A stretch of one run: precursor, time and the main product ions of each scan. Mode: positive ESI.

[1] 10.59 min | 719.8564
[[129.9892, 18] [158.9603, 16] [200.9523, 18] [226.9503, 100] [242.9246, 35] [243.9350, 15] [252.9709, 15] [265.9653, 15] [294.9430, 18] [298.1981, 16] [310.9020, 15] [310.9284, 29] [336.9476, 17] [362.9250, 53] [375.9304, 18] [378.9096, 37] [380.9285, 18] [386.8711, 15] [404.9348, 20] [426.2247, 17] [430.9091, 31] [472.8912, 26] [519.2523, 21] [544.8843, 16] [557.8990, 16] [616.3160, 16] [655.5473, 15] [695.9050, 16]]

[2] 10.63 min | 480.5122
[[189.0469, 13] [235.1312, 9] [259.1010, 11] [320.8730, 12] [343.2236, 12] [345.2323, 11] [350.9579, 13] [366.1286, 12] [390.2765, 6] [407.1969, 13] [427.2033, 9] [432.3192, 12] [437.3156, 14] [446.2757, 13] [477.1074, 5] [480.5152, 100]]

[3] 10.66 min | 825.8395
[[158.9698, 22] [216.9211, 17] [226.9516, 100] [242.9173, 17] [265.9622, 30] [267.1593, 22] [281.9378, 20] [285.9284, 17] [293.1447, 17] [294.9363, 26] [329.2332, 16] [352.8955, 19] [362.9290, 31] [396.8790, 20] [404.9763, 22] [420.8927, 35] [430.9156, 19] [472.8899, 20] [475.2891, 19] [494.5713, 23] [537.3679, 17] [556.6230, 19] [561.1255, 18] [624.8702, 23] [653.4468, 19] [676.8693, 17] [678.9027, 29] [744.9040, 17]]

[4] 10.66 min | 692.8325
[[142.9375, 13] [158.9646, 29] [174.9309, 16] [200.9536, 48] [216.9227, 17] [216.9494, 16] [226.9520, 100] [294.9398, 13] [336.9330, 25] [346.1621, 18] [352.8984, 24] [353.1022, 15] [353.9214, 17] [362.9227, 18] [362.9682, 14] [366.9031, 14] [382.1776, 20] [406.9595, 20] [474.9420, 23] [476.9262, 14] [502.9136, 20] [514.9277, 14] [519.2450, 16] [574.9708, 14] [579.9254, 15] [600.8629, 14] [608.8851, 16] [650.4182, 19]]

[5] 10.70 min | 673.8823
[[158.9639, 21] [200.9531, 99] [216.9282, 13] [226.9514, 100] [243.9461, 14] [265.9603, 53] [266.9617, 12] [268.9416, 12] [270.9680, 13] [298.9203, 16] [301.2059, 15] [304.2704, 14] [319.1924, 15] [319.2280, 16] [333.9442, 14] [336.9294, 53] [362.9251, 13] [394.2929, 18] [399.2004, 13] [401.9416, 14] [430.9008, 34] [447.9082, 15] [465.2363, 15] [467.5184, 17] [498.9115, 13] [516.4897, 14] [520.9498, 13] [534.4681, 15]]

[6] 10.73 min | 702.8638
[[158.9619, 7] [200.9468, 3] [226.9513, 100] [227.9577, 7] [228.9560, 2] [229.0039, 2] [265.9596, 3] [268.9604, 2] [293.1541, 3] [294.9388, 10] [295.9412, 2] [316.2341, 2] [336.9364, 2] [347.1763, 3] [352.8998, 3] [362.7245, 2] [362.9258, 20] [363.9261, 2] [397.8855, 2] [401.2749, 4] [430.9123, 14] [470.9545, 2] [476.3035, 2] [498.8964, 4] [566.9021, 5] [623.4116, 3] [636.4319, 2] [637.4175, 2]]

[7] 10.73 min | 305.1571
[[170.9654, 11] [277.1620, 6] [290.1804, 14] [299.0718, 8] [305.1596, 100]]

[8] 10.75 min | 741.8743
[[129.9907, 13] [158.9552, 12] [200.9521, 55] [226.9510, 100] [265.9626, 29] [269.0493, 10] [294.9499, 11] [327.0061, 15] [333.9510, 11] [336.9286, 33] [378.9086, 12] [397.1445, 11] [401.9394, 15] [404.9112, 23] [420.8972, 12] [430.9152, 15] [446.9203, 10] [469.9282, 14] [514.9184, 12] [524.8879, 10] [537.9399, 12] [561.5543, 12] [598.8496, 11] [641.8484, 11] [650.8647, 11] [674.4451, 10] [676.8868, 11] [711.8470, 11]]

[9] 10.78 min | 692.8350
[[158.9633, 15] [193.0776, 12] [200.9494, 24] [216.9222, 28] [226.9510, 100] [265.9583, 11] [270.9806, 11] [272.2746, 13] [282.9481, 13] [285.0745, 12] [286.9189, 12] [293.1585, 11] [294.9371, 25] [298.9180, 14] [300.2270, 15] [333.9491, 11] [352.8983, 16] [355.0460, 14] [404.9378, 19] [420.8813, 28] [421.3102, 11] [430.9071, 13] [433.2854, 17] [494.5732, 11] [523.2847, 12] [558.1598, 15] [592.8459, 14] [647.3516, 11]]

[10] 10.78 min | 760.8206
[[158.9670, 17] [200.9496, 26] [201.9687, 11] [218.9180, 11] [226.9509, 100] [242.9286, 12] [265.9666, 13] [270.9757, 20] [329.2596, 11] [336.9248, 28] [336.9745, 14] [338.9502, 14] [352.9008, 14] [354.9027, 11] [362.9319, 39] [420.8829, 23] [421.9010, 14] [470.9476, 13] [472.8985, 23] [489.2528, 12] [489.3761, 12] [494.5606, 11] [540.9008, 19] [634.8599, 11] [651.8660, 11] [715.4203, 11] [757.5648, 12] [757.6143, 12]]

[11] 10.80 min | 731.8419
[[140.9598, 15] [158.9615, 14] [164.1038, 15] [200.9543, 17] [216.9140, 11] [226.9496, 100] [228.9533, 13] [230.9287, 18] [282.9542, 11] [303.0849, 11] [321.8582, 16] [333.9448, 12] [352.9094, 14] [362.1492, 15] [362.9326, 14] [379.9278, 13] [388.8394, 16] [394.2976, 11] [413.2761, 16] [430.9106, 16] [488.8624, 22] [489.8992, 13] [557.9095, 14] [624.8590, 23] [664.4695, 15] [729.3850, 11] [729.5409, 25] [729.6537, 12]]

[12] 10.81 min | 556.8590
[[130.9943, 16] [140.9598, 18] [158.9631, 39] [160.9754, 22] [197.9777, 15] [200.9538, 18] [213.0157, 16] [216.9211, 14] [217.9257, 21] [218.9196, 34] [226.9509, 100] [227.9620, 22] [265.9631, 17] [284.9108, 35] [299.2341, 17] [336.9260, 34] [343.3311, 13] [352.8960, 15] [353.1653, 15] [354.8973, 15] [362.9229, 30] [362.9753, 13] [404.9061, 12] [420.9581, 23] [487.7607, 14] [503.8774, 17] [531.3589, 21] [555.2835, 30]]

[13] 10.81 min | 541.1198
[[129.9869, 11] [132.9879, 11] [135.0059, 12] [144.9380, 10] [158.9491, 7] [198.9768, 11] [200.9529, 69] [201.9541, 19] [226.9488, 18] [226.9621, 10] [250.8896, 7] [251.0693, 7] [264.9741, 11] [266.9832, 7] [277.1789, 9] [279.1539, 12] [280.1790, 13] [336.9445, 11] [337.1344, 8] [344.9775, 11] [349.0184, 7] [455.4120, 11] [480.3170, 8] [534.3815, 7] [538.4232, 7] [538.4562, 9] [539.4356, 10] [541.1200, 100]]

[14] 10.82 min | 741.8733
[[136.1089, 21] [158.9666, 14] [200.9525, 72] [226.9507, 100] [242.9187, 15] [251.1261, 18] [265.9638, 49] [294.9383, 16] [332.1432, 16] [334.9710, 16] [336.9282, 54] [362.9228, 31] [369.1512, 19] [404.9155, 39] [404.9915, 22] [430.9120, 18] [431.4510, 17] [431.9224, 15] [466.2291, 15] [469.9130, 26] [498.9015, 16] [502.9037, 14] [515.8890, 17] [583.8656, 15] [622.8260, 15] [651.8694, 14] [697.2086, 14] [713.8331, 16]]

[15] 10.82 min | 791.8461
[[158.9633, 23] [226.9484, 100] [227.9528, 19] [228.9592, 16] [265.9533, 14] [268.9640, 18] [281.9339, 12] [325.7580, 14] [350.1794, 12] [362.9206, 26] [363.9236, 12] [379.9120, 19] [430.9092, 17] [431.9100, 13] [445.0997, 11] [447.8935, 15] [448.0237, 12] [472.9092, 13] [498.9029, 23] [518.1924, 16] [540.8880, 14] [566.8846, 14] [581.9293, 11] [630.7881, 13] [655.2273, 13] [686.4464, 11] [788.5850, 11] [789.4647, 11]]

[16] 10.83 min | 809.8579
[[129.9885, 19] [150.1228, 21] [158.9647, 34] [197.9679, 18] [200.9537, 34] [202.9650, 16] [221.1492, 19] [226.9523, 81] [265.9643, 38] [336.9294, 60] [341.0006, 16] [362.9316, 32] [379.9236, 18] [401.9513, 25] [404.9122, 100] [405.9303, 17] [446.8860, 14] [447.9005, 16] [469.9161, 32] [470.9448, 22] [472.9031, 48] [499.3174, 16] [514.8725, 15] [540.8926, 17] [566.9332, 16] [592.8298, 14] [746.5384, 16] [806.5946, 16]]

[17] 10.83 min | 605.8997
[[129.9962, 11] [158.9718, 9] [165.0457, 10] [197.8936, 9] [198.2493, 8] [200.9521, 100] [221.9639, 11] [226.9492, 43] [226.9880, 11] [227.9425, 8] [235.0063, 8] [243.9310, 11] [246.3083, 8] [265.9651, 31] [268.9672, 10] [336.9336, 20] [369.2659, 8] [378.9467, 8] [379.9314, 8] [401.9414, 8] [415.9423, 8] [420.9007, 9] [435.9354, 8] [437.1912, 8] [439.0950, 8] [551.3382, 11] [578.3724, 10] [578.8847, 13]]

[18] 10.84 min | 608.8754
[[95.0861, 19] [129.9873, 13] [158.9664, 17] [200.9516, 100] [226.9507, 18] [227.9532, 13] [243.9437, 15] [265.9620, 19] [270.9742, 21] [276.9242, 18] [294.9338, 14] [295.1310, 14] [310.9976, 14] [315.1952, 16] [336.9271, 90] [337.9466, 17] [362.9224, 33] [404.9156, 35] [406.9609, 16] [430.9087, 29] [430.9515, 15] [472.9024, 23] [502.8731, 15] [541.0044, 20] [570.9118, 16] [572.4916, 13] [577.3925, 15] [605.5115, 13]]

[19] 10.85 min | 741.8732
[[93.9138, 9] [158.9666, 22] [174.9387, 10] [200.9525, 29] [226.9516, 100] [243.9437, 13] [265.9650, 16] [266.9705, 13] [268.9369, 9] [294.9345, 10] [302.2403, 11] [311.9072, 10] [333.9559, 12] [334.9241, 9] [336.9282, 46] [362.9230, 33] [381.2928, 14] [401.9339, 19] [404.9210, 35] [430.9169, 16] [431.9312, 9] [434.8910, 9] [437.8703, 10] [460.9804, 10] [488.2754, 11] [579.9071, 12] [706.4464, 11] [740.1259, 10]]

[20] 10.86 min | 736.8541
[[106.9563, 15] [216.9289, 10] [226.9508, 100] [227.9614, 11] [228.9596, 11] [243.9438, 9] [294.9344, 12] [325.0226, 10] [328.9853, 9] [354.9107, 12] [362.9283, 39] [363.9184, 12] [394.8792, 8] [430.9136, 56] [434.2342, 9] [458.2628, 11] [466.3330, 9] [490.8825, 10] [494.5760, 11] [495.5587, 9] [498.9030, 18] [501.0408, 11] [520.3656, 9] [566.8937, 14] [599.3369, 10] [645.3525, 9] [667.8870, 11] [702.8680, 25]]

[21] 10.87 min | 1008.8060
[[158.9634, 25] [191.8957, 13] [226.9509, 100] [265.9700, 17] [270.9820, 17] [294.9397, 19] [353.1059, 13] [362.9147, 14] [393.2871, 18] [430.9120, 40] [474.9420, 14] [498.9008, 16] [566.8915, 34] [567.9060, 31] [568.9024, 15] [634.8943, 13] [635.8627, 12] [703.8942, 14] [736.8651, 13] [737.1785, 13] [770.8610, 16] [771.8507, 12] [802.8079, 17] [839.8150, 16] [871.8347, 13] [907.3104, 12] [915.3610, 12] [974.8276, 13]]

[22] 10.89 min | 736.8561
[[158.9662, 15] [162.0655, 12] [226.7933, 12] [226.9497, 100] [362.9308, 64] [363.9334, 12] [364.3226, 13] [364.9345, 17] [380.9720, 14] [393.9105, 13] [394.9086, 14] [396.8626, 14] [404.9237, 13] [406.1541, 12] [430.9139, 49] [444.8776, 13] [463.8604, 12] [495.5493, 25] [498.8986, 15] [500.9224, 13] [530.8453, 12] [558.4033, 14] [566.8825, 26] [567.8912, 22] [576.9283, 12] [702.8719, 23] [734.5810, 18] [734.6457, 13]]

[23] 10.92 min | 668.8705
[[158.9636, 27] [195.0958, 16] [226.9520, 100] [227.9566, 20] [228.9595, 18] [232.8880, 16] [242.9190, 15] [260.9019, 15] [265.9602, 16] [267.9698, 20] [294.9379, 35] [319.1400, 15] [328.8909, 17] [362.9273, 93] [363.2903, 16] [394.8893, 25] [396.9104, 16] [404.8999, 16] [417.1085, 16] [430.9160, 95] [498.9089, 49] [566.8862, 46] [570.9499, 17] [634.8854, 21] [635.8774, 24] [646.3536, 22] [665.4527, 32] [667.3702, 15]]

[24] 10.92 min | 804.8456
[[226.9516, 100] [227.9508, 17] [240.9657, 15] [242.9221, 18] [265.9602, 19] [294.9399, 18] [311.9775, 14] [362.9333, 69] [363.9241, 16] [394.3137, 16] [420.9175, 15] [430.9176, 38] [431.8940, 14] [432.9079, 17] [434.8978, 19] [442.8819, 15] [498.9073, 40] [515.8897, 15] [537.9056, 15] [566.8877, 25] [567.1425, 14] [567.8915, 22] [624.3625, 19] [634.8835, 21] [702.8629, 34] [757.2132, 16] [758.2157, 15] [771.8835, 15]]

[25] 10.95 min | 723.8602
[[129.9918, 15] [226.9532, 100] [242.9190, 14] [265.9596, 15] [298.2538, 17] [311.9318, 16] [313.1210, 16] [315.9446, 14] [380.9178, 16] [393.2947, 15] [404.9879, 15] [430.9231, 31] [436.8547, 14] [498.9040, 27] [498.9445, 16] [509.2033, 15] [537.9135, 25] [540.9164, 17] [566.8817, 15] [634.8890, 16] [656.0688, 15] [674.7188, 17] [680.8481, 16] [681.4506, 14] [685.4500, 35] [686.4471, 17] [702.8580, 18] [721.4709, 17]]

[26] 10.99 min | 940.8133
[[226.9541, 100] [277.1721, 15] [294.9390, 20] [363.9386, 17] [430.9106, 30] [498.9055, 18] [499.8998, 27] [530.8584, 16] [537.9295, 18] [566.8855, 53] [573.1622, 18] [597.8066, 18] [634.8887, 38] [641.7311, 15] [642.5986, 17] [654.9264, 15] [688.9040, 22] [702.8828, 15] [719.8431, 15] [733.5016, 16] [735.8265, 15] [736.8438, 17] [741.8516, 16] [777.5266, 16] [803.9060, 20] [838.8365, 22] [870.7106, 22] [906.7928, 17]]

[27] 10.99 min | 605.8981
[[129.9884, 21] [132.9855, 17] [140.0397, 18] [158.9637, 32] [197.9735, 23] [200.9534, 100] [226.9481, 62] [249.1746, 15] [265.9591, 54] [266.9635, 14] [267.1001, 16] [267.9627, 12] [279.1238, 21] [311.2111, 20] [311.9348, 17] [336.9305, 20] [352.9143, 14] [362.9104, 14] [366.9136, 13] [375.9268, 12] [400.3388, 13] [404.9752, 14] [435.8895, 16] [447.8960, 18] [471.3435, 17] [521.3273, 13] [583.8797, 17] [602.8876, 15]]

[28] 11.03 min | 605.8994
[[129.9886, 12] [158.9630, 47] [159.9660, 15] [197.9786, 15] [198.9606, 12] [200.9503, 57] [226.9510, 64] [228.9442, 19] [232.0641, 12] [235.1332, 12] [243.9514, 17] [249.1260, 12] [265.9613, 100] [283.9778, 20] [287.9490, 12] [307.2131, 12] [310.9148, 14] [336.9319, 15] [362.9218, 13] [366.8981, 18] [367.9075, 14] [376.2440, 16] [379.8983, 15] [403.2210, 13] [405.2016, 12] [498.9012, 13] [507.1229, 12] [591.3593, 14]]

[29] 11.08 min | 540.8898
[[90.9770, 15] [106.9504, 15] [129.9950, 14] [134.9989, 12] [175.0735, 14] [197.9728, 14] [200.9519, 83] [226.9545, 100] [237.1478, 14] [243.9226, 13] [250.1787, 15] [255.9246, 15] [265.9612, 23] [266.9583, 17] [268.9394, 13] [294.9336, 17] [336.9262, 35] [362.9332, 14] [404.9198, 16] [425.2620, 13] [430.9194, 13] [447.8980, 14] [451.8871, 14] [472.9197, 15] [472.9673, 18] [476.3059, 15] [538.3660, 13] [539.2483, 13]]

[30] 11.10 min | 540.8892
[[107.9671, 11] [123.0443, 5] [129.9896, 26] [135.0059, 13] [135.0755, 13] [158.9621, 13] [164.0809, 11] [174.9414, 23] [197.9751, 13] [198.9704, 15] [200.9534, 100] [202.0788, 7] [202.9501, 13] [203.0248, 14] [226.9511, 22] [227.9549, 8] [242.9346, 14] [252.8767, 9] [253.9158, 13] [270.9793, 15] [278.0846, 10] [286.2885, 10] [292.8823, 10] [293.1207, 5] [362.9263, 16] [379.9164, 9] [500.3727, 4] [502.4092, 7]]

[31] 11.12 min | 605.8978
[[129.9857, 48] [158.9645, 38] [174.9536, 16] [197.9752, 20] [200.9507, 100] [201.1396, 20] [226.9496, 74] [230.9229, 16] [239.9615, 13] [242.9249, 41] [249.1379, 13] [262.9457, 12] [264.0538, 11] [264.9212, 15] [265.9639, 30] [266.9619, 13] [268.9391, 15] [269.9266, 14] [287.9596, 12] [301.2086, 12] [336.9290, 15] [347.2087, 10] [362.9219, 24] [365.1761, 17] [366.9048, 14] [379.9105, 14] [422.8816, 19] [543.4346, 15]]

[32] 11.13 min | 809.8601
[[135.1257, 12] [150.1208, 14] [158.9672, 14] [200.9464, 16] [226.9518, 100] [265.9626, 17] [267.0634, 13] [294.9302, 15] [336.9211, 39] [362.9288, 27] [400.9031, 13] [401.9335, 32] [404.9103, 14] [430.9072, 37] [431.0154, 15] [447.8923, 13] [465.2051, 15] [469.9241, 15] [472.8994, 42] [498.9059, 16] [506.1740, 17] [537.9260, 15] [540.9001, 14] [620.0949, 13] [674.4673, 17] [703.8638, 14] [743.5641, 18] [779.8175, 15]]

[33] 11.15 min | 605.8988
[[129.9832, 19] [158.9620, 30] [174.9350, 16] [175.7994, 15] [188.9915, 16] [197.9808, 17] [200.9494, 100] [205.0561, 18] [226.9507, 63] [230.0495, 15] [235.1333, 15] [238.1181, 17] [243.9422, 22] [249.1670, 19] [265.9583, 83] [266.9618, 21] [285.0689, 21] [294.9480, 18] [336.9294, 46] [337.9225, 17] [350.9527, 21] [378.1201, 15] [378.9255, 15] [394.8845, 19] [515.4843, 18] [561.5413, 17] [586.4382, 21] [603.3714, 15]]

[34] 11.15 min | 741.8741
[[80.9129, 24] [129.9877, 18] [152.1797, 16] [158.9638, 47] [200.9496, 29] [226.9519, 100] [228.9671, 18] [242.9221, 16] [265.9610, 100] [272.1707, 16] [287.1797, 18] [312.9289, 20] [336.9261, 58] [362.9261, 30] [401.9366, 40] [430.9171, 23] [431.9070, 17] [441.9290, 18] [443.9093, 17] [456.2553, 17] [469.9253, 21] [471.9941, 23] [472.9016, 34] [582.8821, 46] [608.8809, 21] [650.8712, 16] [681.6230, 16] [723.5556, 16]]

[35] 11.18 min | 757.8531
[[142.9460, 18] [158.9638, 29] [200.9480, 27] [216.9178, 27] [226.9471, 100] [227.9504, 16] [243.9422, 15] [265.9600, 40] [336.9172, 17] [336.9400, 21] [352.9008, 39] [362.9121, 26] [403.1653, 18] [404.9072, 24] [420.8763, 31] [430.9121, 65] [469.9254, 23] [472.9028, 33] [557.8595, 16] [560.9944, 15] [605.9088, 17] [608.8860, 17] [613.4517, 16] [634.9016, 18] [682.7876, 17] [683.6303, 16] [691.7875, 17] [755.4465, 18]]

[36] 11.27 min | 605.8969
[[129.9865, 19] [158.9640, 11] [197.9801, 11] [200.9500, 86] [200.9821, 9] [204.1147, 16] [226.9479, 100] [243.9338, 17] [265.9610, 70] [267.1195, 15] [268.9702, 12] [298.9169, 10] [304.9791, 17] [311.9353, 9] [325.2154, 15] [336.9264, 11] [347.1874, 10] [354.8914, 10] [364.9109, 10] [374.9240, 11] [423.1406, 10] [430.9216, 14] [438.8860, 9] [439.1570, 16] [443.9076, 12] [461.3768, 9] [504.4351, 13] [603.4077, 11]]

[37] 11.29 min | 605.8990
[[129.9858, 15] [158.9710, 45] [164.0833, 13] [198.9758, 14] [200.9496, 100] [226.9517, 71] [243.9388, 12] [248.0387, 12] [254.0772, 16] [265.8463, 14] [265.9592, 47] [266.9605, 12] [268.9314, 14] [280.1590, 12] [303.1125, 13] [334.2103, 16] [336.9297, 18] [339.0703, 17] [357.2423, 14] [362.9319, 21] [364.9191, 12] [367.8943, 15] [375.9464, 13] [381.2399, 12] [420.8600, 12] [434.8766, 13] [603.4201, 16] [603.5450, 15]]

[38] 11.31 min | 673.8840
[[158.9671, 27] [200.9507, 60] [226.9492, 50] [226.9876, 17] [228.9678, 17] [243.9491, 17] [265.9609, 100] [266.9674, 14] [313.9411, 14] [334.2023, 14] [336.9172, 22] [337.9419, 16] [362.9213, 24] [363.9250, 14] [369.2346, 14] [378.9157, 19] [379.9501, 22] [398.2449, 21] [404.9165, 16] [430.9143, 28] [438.1730, 15] [447.9080, 28] [471.3904, 14] [475.3393, 18] [575.0211, 16] [575.5510, 15] [607.3173, 15] [640.8584, 14]]

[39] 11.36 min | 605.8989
[[129.9883, 12] [158.9659, 11] [197.9740, 10] [200.9502, 100] [211.0881, 9] [221.9665, 13] [226.9499, 69] [238.9766, 10] [242.9237, 22] [265.9617, 64] [267.9633, 12] [282.3146, 9] [294.9408, 13] [306.1897, 9] [336.9260, 25] [337.9238, 11] [340.2105, 10] [350.2087, 12] [362.9254, 11] [401.9329, 10] [408.9053, 8] [434.9008, 9] [446.8980, 12] [476.4294, 9] [556.8231, 9] [587.4144, 8] [603.3369, 8] [603.3896, 13]]

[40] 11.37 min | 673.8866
[[106.9560, 18] [129.9874, 14] [158.9626, 26] [200.9506, 69] [216.9224, 12] [226.9516, 100] [227.0207, 15] [242.9339, 14] [264.9155, 18] [265.9600, 54] [268.9259, 18] [336.9267, 90] [351.2859, 18] [362.9193, 28] [362.9430, 23] [366.9096, 13] [381.3015, 14] [404.9147, 20] [436.8828, 15] [437.8567, 15] [439.1445, 14] [469.9357, 13] [470.9371, 16] [500.9101, 14] [558.3834, 13] [571.8713, 13] [583.8889, 18] [613.5377, 16]]

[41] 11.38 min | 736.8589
[[226.9505, 100] [294.9346, 21] [362.9220, 50] [374.2180, 13] [379.9143, 14] [386.3182, 14] [398.9011, 18] [430.9156, 46] [432.9148, 17] [464.8959, 15] [469.9208, 13] [498.9061, 43] [499.9203, 22] [516.9044, 13] [519.0785, 13] [566.8796, 27] [568.8990, 15] [579.3132, 17] [592.8611, 13] [628.3685, 17] [634.8676, 47] [635.9015, 17] [665.4525, 15] [702.8457, 23] [706.8499, 16] [707.8926, 13] [710.8184, 13] [734.5934, 15]]

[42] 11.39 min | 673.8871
[[129.9865, 33] [132.9828, 22] [158.9627, 40] [162.9984, 17] [197.9745, 24] [200.9504, 78] [226.9489, 87] [227.9536, 17] [243.9423, 23] [264.9280, 18] [265.9601, 100] [268.9400, 15] [294.9379, 20] [298.9109, 22] [336.2237, 15] [336.9213, 41] [352.9168, 15] [362.9199, 39] [401.9232, 17] [404.9217, 27] [430.9014, 49] [438.1886, 15] [472.2971, 18] [502.8748, 18] [574.3948, 19] [657.5801, 15] [671.3231, 17] [671.5758, 20]]

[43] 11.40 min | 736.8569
[[158.9648, 12] [160.9674, 12] [226.9510, 100] [227.9601, 16] [293.2118, 13] [294.9511, 12] [297.8613, 13] [327.1454, 15] [327.8982, 12] [333.9513, 16] [362.9258, 65] [363.9230, 20] [381.3557, 12] [394.8739, 14] [395.0836, 14] [397.0798, 13] [430.9138, 51] [431.9185, 17] [437.2109, 13] [498.9046, 26] [519.2522, 13] [566.8923, 45] [634.8770, 17] [638.8550, 17] [702.8754, 16] [703.8970, 12] [709.8384, 13] [719.6127, 12]]

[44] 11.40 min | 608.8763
[[130.9940, 22] [158.9644, 31] [200.9525, 70] [201.9509, 16] [226.9495, 100] [250.1016, 23] [265.9641, 49] [265.9984, 17] [266.9563, 19] [270.9810, 15] [311.9380, 20] [336.9263, 81] [360.1590, 18] [362.9242, 36] [378.9018, 16] [383.1417, 16] [403.9542, 17] [404.9159, 50] [404.9588, 16] [405.9045, 17] [430.9110, 18] [432.9108, 21] [446.8916, 17] [472.9032, 21] [474.9316, 16] [540.8778, 16] [541.8178, 16] [581.9379, 25]]

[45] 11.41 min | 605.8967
[[129.9884, 34] [158.9632, 32] [174.9593, 13] [176.0534, 12] [197.9714, 11] [200.9516, 60] [217.9464, 12] [226.9484, 100] [235.1280, 15] [246.1924, 11] [249.1804, 15] [265.9608, 52] [266.9758, 22] [268.9602, 12] [288.2102, 10] [294.9353, 13] [336.9323, 14] [367.8974, 10] [370.0612, 13] [375.9380, 12] [393.3094, 11] [401.9367, 18] [422.8825, 11] [456.8394, 11] [475.0705, 11] [526.1728, 10] [561.3450, 12] [603.3411, 11]]

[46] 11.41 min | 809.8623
[[150.1247, 40] [150.1470, 24] [153.0530, 23] [158.9622, 86] [200.9481, 40] [226.9515, 100] [249.1615, 19] [265.3236, 22] [265.9610, 61] [294.9346, 24] [311.0107, 21] [333.9441, 20] [336.9241, 68] [362.9269, 95] [365.9494, 19] [377.2318, 20] [393.2818, 22] [401.9369, 42] [404.9081, 54] [404.9588, 22] [430.9189, 43] [469.9252, 36] [470.9214, 23] [511.9315, 19] [540.8868, 32] [639.5795, 20] [786.8653, 22] [808.3463, 22]]

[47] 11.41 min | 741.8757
[[158.9629, 60] [159.9716, 16] [200.9499, 19] [216.9193, 15] [226.9501, 92] [265.9628, 100] [310.9054, 14] [333.9570, 31] [336.9225, 34] [337.2105, 15] [341.2684, 16] [362.9189, 26] [385.2169, 17] [401.9285, 14] [401.9526, 16] [404.9124, 54] [404.9507, 22] [431.9134, 28] [469.9158, 17] [471.9135, 17] [472.9075, 26] [498.9120, 17] [536.8678, 14] [539.0003, 18] [566.8849, 19] [636.8997, 14] [650.8575, 18] [739.1657, 16]]

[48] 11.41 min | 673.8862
[[90.9784, 16] [107.9627, 16] [129.9879, 30] [174.9382, 17] [197.9716, 20] [200.9502, 78] [201.9452, 18] [226.9499, 38] [243.9337, 30] [252.9708, 15] [265.9635, 100] [266.9671, 17] [268.9631, 19] [308.2896, 16] [336.9341, 49] [348.1149, 16] [362.9266, 19] [378.9112, 15] [395.3130, 19] [401.9412, 26] [405.9005, 16] [430.9189, 17] [437.8773, 15] [472.9017, 15] [527.4426, 16] [537.3613, 18] [579.9041, 16] [605.5041, 16]]

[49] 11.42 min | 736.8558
[[158.9597, 49] [226.9520, 100] [227.9549, 12] [294.9411, 15] [300.9271, 11] [336.9267, 11] [362.9287, 24] [363.1880, 13] [363.9298, 12] [379.1953, 11] [379.2379, 11] [379.8932, 14] [396.9700, 12] [401.9420, 14] [430.9132, 64] [447.9114, 13] [498.9055, 66] [501.9632, 12] [532.9709, 10] [566.8912, 21] [573.1443, 11] [594.2659, 10] [634.8898, 28] [650.8393, 10] [667.5698, 10] [702.8596, 18] [711.4647, 11] [733.5140, 10]]

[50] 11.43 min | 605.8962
[[121.0611, 14] [158.9635, 35] [197.9695, 9] [200.9528, 43] [216.9200, 12] [226.9508, 100] [235.1654, 10] [239.9505, 12] [242.9222, 9] [243.9469, 10] [265.9601, 41] [266.9593, 10] [277.1760, 10] [309.1403, 12] [327.1681, 10] [336.9265, 32] [339.1734, 14] [362.9218, 10] [366.9068, 13] [375.9315, 14] [387.2011, 12] [399.2970, 11] [400.9969, 10] [420.2116, 9] [501.4105, 13] [537.3261, 10] [603.5096, 12] [603.6368, 10]]

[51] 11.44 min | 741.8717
[[158.9640, 31] [159.0723, 15] [197.9762, 17] [200.9521, 48] [226.9536, 64] [226.9854, 15] [227.9489, 16] [264.9194, 15] [265.9629, 100] [266.9680, 14] [294.9407, 30] [311.9355, 22] [333.9489, 18] [336.9313, 63] [362.9280, 44] [379.9165, 17] [424.1699, 15] [430.9172, 45] [447.9029, 18] [448.1707, 16] [472.8952, 23] [524.8469, 14] [573.8735, 14] [582.8789, 18] [598.9081, 14] [634.8843, 18] [738.5839, 14] [740.3210, 17]]

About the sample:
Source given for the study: Scleractinia
Mass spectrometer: maXis
Preparation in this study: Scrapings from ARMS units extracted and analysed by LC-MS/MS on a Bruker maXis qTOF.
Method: maXis qTOF LC-MS
Setting: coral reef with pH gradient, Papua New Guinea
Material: ARMS unit scrapings
Dataset: Papua New Guinea pH gradient ARMS
Repository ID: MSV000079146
